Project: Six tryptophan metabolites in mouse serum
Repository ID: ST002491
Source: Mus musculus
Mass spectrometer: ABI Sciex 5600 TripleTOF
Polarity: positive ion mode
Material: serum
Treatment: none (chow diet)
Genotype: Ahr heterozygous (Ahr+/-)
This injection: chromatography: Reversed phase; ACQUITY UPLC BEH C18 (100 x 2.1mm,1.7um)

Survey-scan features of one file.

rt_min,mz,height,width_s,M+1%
13.25,335.2198,2.7e3,10,-
13.30,353.2291,7.4e3,10,-
13.30,415.3198,6.6e3,13,-
13.30,439.2657,3.0e3,8,-
13.34,257.1749,4.1e4,8,-
13.38,357.2776,1.4e4,13,24
13.43,613.3350,2.0e4,10,35
13.43,457.3293,6.5e3,18,-
13.43,653.3260,3.3e3,13,-
13.47,542.3226,3.7e5,8,28
13.47,468.3079,4.3e4,8,-
13.47,564.3050,3.1e4,8,33
13.51,399.3258,7.3e3,10,-
13.51,566.3208,6.9e3,10,-
13.51,415.3192,6.8e3,13,36
13.51,427.3226,5.2e3,10,-
13.51,397.3088,4.8e3,10,-
13.51,633.3589,3.6e3,16,-
13.51,473.3201,2.5e3,10,-
13.56,518.3231,8.1e4,10,27
13.56,540.3055,9.9e3,8,29
13.56,804.5489,7.5e3,23,-
13.56,437.1917,4.3e3,8,-
13.56,790.6204,3.9e3,21,22
13.56,506.3243,2.6e3,13,-
13.56,792.5518,2.6e3,36,52
13.60,782.5675,4.2e4,39,46
13.60,512.3334,3.7e4,13,-
13.60,413.3041,9.7e3,8,-
13.60,780.5497,5.8e3,31,-
13.60,359.2186,5.1e3,10,29
13.60,443.3135,3.4e3,16,-
13.60,453.2811,3.2e3,21,34
13.64,494.3224,2.4e5,8,14
13.64,516.3049,2.5e4,8,36
13.64,471.3078,3.1e3,21,-
13.69,548.2723,3.4e3,10,55
13.73,439.3195,4.7e3,10,-
13.73,757.5543,4.7e3,28,-
13.77,301.2166,1.2e5,8,20
13.77,283.2053,9.3e3,10,-
13.81,568.3393,1.3e6,10,-
13.81,569.3431,1.0e6,10,18
13.81,526.2920,8.3e4,16,27
13.81,590.3212,7.5e4,8,38
13.81,548.2776,4.6e3,21,-
13.86,544.3390,8.7e5,10,33
13.86,502.2923,6.1e4,10,-
13.86,566.3210,6.1e4,13,37
13.86,483.3283,1.5e4,10,-
13.86,613.8744,9.8e3,16,-
13.86,615.3517,7.2e3,18,-
13.86,300.6321,4.7e3,13,-
13.86,553.3303,3.2e3,18,-
13.90,520.3384,1.9e6,8,43
13.90,478.2917,1.5e4,10,26
13.90,526.9573,9.7e3,16,-
13.90,588.3714,8.9e3,16,-
13.90,589.4344,4.8e3,10,-
13.94,542.3210,8.5e4,8,25
13.94,288.6333,8.2e3,10,-
13.94,279.2316,5.4e3,10,-
13.99,385.3432,4.2e3,21,-
13.99,815.6873,2.8e3,124,-
13.99,682.3859,2.7e3,13,-
13.99,398.8431,2.5e3,47,-
14.03,571.3587,3.1e4,10,-
14.03,756.5514,9.5e3,78,-
14.07,327.2320,6.4e4,8,-
14.07,508.3387,3.0e4,13,25
14.07,454.2920,1.1e4,10,-
14.07,530.3204,4.9e3,10,-
14.12,496.3383,7.6e5,10,35
14.12,518.3208,7.9e4,10,-
14.16,757.5584,5.7e3,26,-
14.16,343.7877,3.8e3,16,-
14.16,768.5510,3.6e3,10,50
14.16,790.5546,3.1e3,21,-
14.16,297.1461,2.8e3,26,-
14.20,303.2325,4.7e5,8,24
14.20,343.2253,1.1e5,8,-
14.20,285.2221,3.0e4,8,-
14.20,806.5653,1.0e4,23,-
14.20,810.5976,1.0e4,10,52
14.20,781.5560,9.7e3,28,-
14.20,804.5474,9.6e3,18,41
14.20,814.6281,3.7e3,39,-
14.20,835.6643,3.4e3,31,59
14.20,726.5567,2.7e3,16,-
14.25,546.3553,5.0e5,8,32
14.25,377.1637,8.5e3,10,-
14.25,812.6148,5.3e3,26,-
14.25,504.3084,4.8e3,10,-
14.25,696.3983,3.6e3,13,-
14.25,828.5489,3.4e3,26,-
14.25,787.6643,2.7e3,23,-
14.29,454.2931,5.7e4,8,22
14.29,493.2991,3.6e3,41,-
14.33,496.3393,2.2e6,10,43
14.33,992.6735,7.5e5,8,-
